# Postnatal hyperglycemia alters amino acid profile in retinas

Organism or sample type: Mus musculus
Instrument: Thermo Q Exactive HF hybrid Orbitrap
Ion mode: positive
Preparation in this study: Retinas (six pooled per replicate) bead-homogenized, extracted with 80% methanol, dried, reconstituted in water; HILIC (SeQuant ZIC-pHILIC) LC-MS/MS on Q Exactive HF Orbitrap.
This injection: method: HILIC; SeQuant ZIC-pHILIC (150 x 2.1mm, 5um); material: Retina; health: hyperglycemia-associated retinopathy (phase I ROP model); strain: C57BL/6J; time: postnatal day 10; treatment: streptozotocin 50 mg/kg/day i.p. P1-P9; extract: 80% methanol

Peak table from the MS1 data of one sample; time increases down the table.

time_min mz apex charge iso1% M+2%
9.78 161.5426 1.9e5 - - -
9.78 271.0919 1.6e5 - - -
9.78 147.1146 1.2e5 - - -
9.78 180.0443 9.5e4 - - -
9.78 628.3188 7.1e4 - - -
9.78 224.0706 6.3e4 - - -
9.78 165.0877 5.9e4 - - -
9.78 279.2542 5.6e4 - - -
9.78 461.6262 5.3e4 - - -
9.78 100.5303 3.6e4 - - -
9.78 144.9275 3.6e4 - - -
9.78 124.0429 3.4e4 - - -
9.81 220.0635 1.5e5 - - -
9.81 102.1283 1.3e5 - - -
9.81 244.0788 1.1e5 - - -
9.81 348.0698 5.1e4 - - -
9.83 128.9536 3.8e5 - - -
9.83 291.0212 2.0e5 - - -
9.83 144.1019 1.9e5 - - -
9.83 85.0290 1.1e5 - - -
9.83 279.1184 8.6e4 - - -
9.83 87.0447 8.1e4 - - -
9.83 146.1650 7.5e4 - - -
9.83 168.9458 7.5e4 - - -
9.83 254.0801 6.9e4 - - -
9.83 274.1869 5.0e4 - - -
9.83 88.0222 3.7e4 - - -
9.85 190.1184 1.4e5 - - -
9.85 387.1343 5.1e4 - - -
9.87 160.1707 1.8e5 - - -
9.87 176.0916 1.7e5 - - -
9.87 346.0544 4.0e4 - - -
9.87 123.0406 3.6e4 - - -
9.89 203.1023 3.6e5 - - -
9.89 407.1106 3.4e5 1 12 -
9.89 152.0568 1.4e5 - - -
9.89 268.1037 1.4e5 - - -
9.89 277.0889 1.1e5 - - -
9.89 127.0504 9.3e4 - - -
9.89 291.0695 8.0e4 - - -
9.89 269.0875 7.3e4 - - -
9.89 201.0157 6.9e4 - - -
9.89 204.1226 6.2e4 - - -
9.89 350.1013 5.7e4 - - -
9.89 166.0645 5.3e4 - - -
9.89 254.0690 5.0e4 - - -
9.89 169.0581 4.9e4 - - -
9.89 167.0568 4.8e4 - - -
9.89 205.0968 4.5e4 - - -
9.89 228.2320 4.1e4 - - -
9.89 419.3154 4.1e4 - - -
9.89 81.0454 4.0e4 - - -
9.89 331.0632 3.8e4 - - -
9.89 116.0937 3.5e4 - - -
9.89 244.0926 3.1e4 - - -
9.92 129.0660 3.6e5 1 5 -
9.92 262.1282 3.1e5 1 15 -
9.92 213.1230 2.8e5 - - -
9.92 596.2172 2.3e5 1 36 -
9.92 182.0480 1.7e5 - - -
9.92 366.0705 6.3e4 - - -
9.92 429.0927 4.8e4 - - -
9.92 172.1161 4.8e4 - - -
9.92 130.9666 4.8e4 - - -
9.92 388.0520 4.7e4 - - -
9.92 172.1524 4.6e4 - - -
9.92 98.9847 3.9e4 - - -
9.92 343.2337 3.9e4 - - -
9.92 168.0489 3.7e4 - - -
9.92 276.0622 3.7e4 - - -
9.92 372.0834 3.3e4 - - -
9.92 139.1191 3.1e4 - - -
9.94 160.1084 1.9e5 - - -
9.94 270.1192 1.7e5 1 11 -
9.94 188.0350 1.4e5 - - -
9.94 175.1075 1.3e5 - - -
9.94 357.2128 9.0e4 - - -
9.94 198.0970 8.4e4 - - -
9.94 147.0764 7.9e4 - - -
9.94 232.0425 7.1e4 - - -
9.94 225.0342 3.1e4 - - -
9.96 344.0883 2.5e5 1 13 -
9.96 162.0765 1.9e5 - - -
9.96 180.0865 9.8e4 - - -
9.96 194.0488 7.2e4 - - -
9.96 161.0922 6.1e4 - - -
9.96 213.0535 4.2e4 - - -
9.96 267.0465 4.2e4 - - -
9.96 130.0500 3.5e4 - - -
9.96 339.3447 3.3e4 - - -
9.96 304.0957 3.3e4 - - -
9.96 283.0413 3.2e4 - - -
9.96 222.9974 3.2e4 - - -
9.99 131.0816 1.1e5 - - -
9.99 246.1081 6.3e4 - - -
9.99 207.0796 5.6e4 - - -
10.01 196.0731 4.0e4 - - -
10.03 100.1126 8.1e4 - - -
10.03 212.0642 4.8e4 - - -
10.03 226.0795 4.0e4 - - -
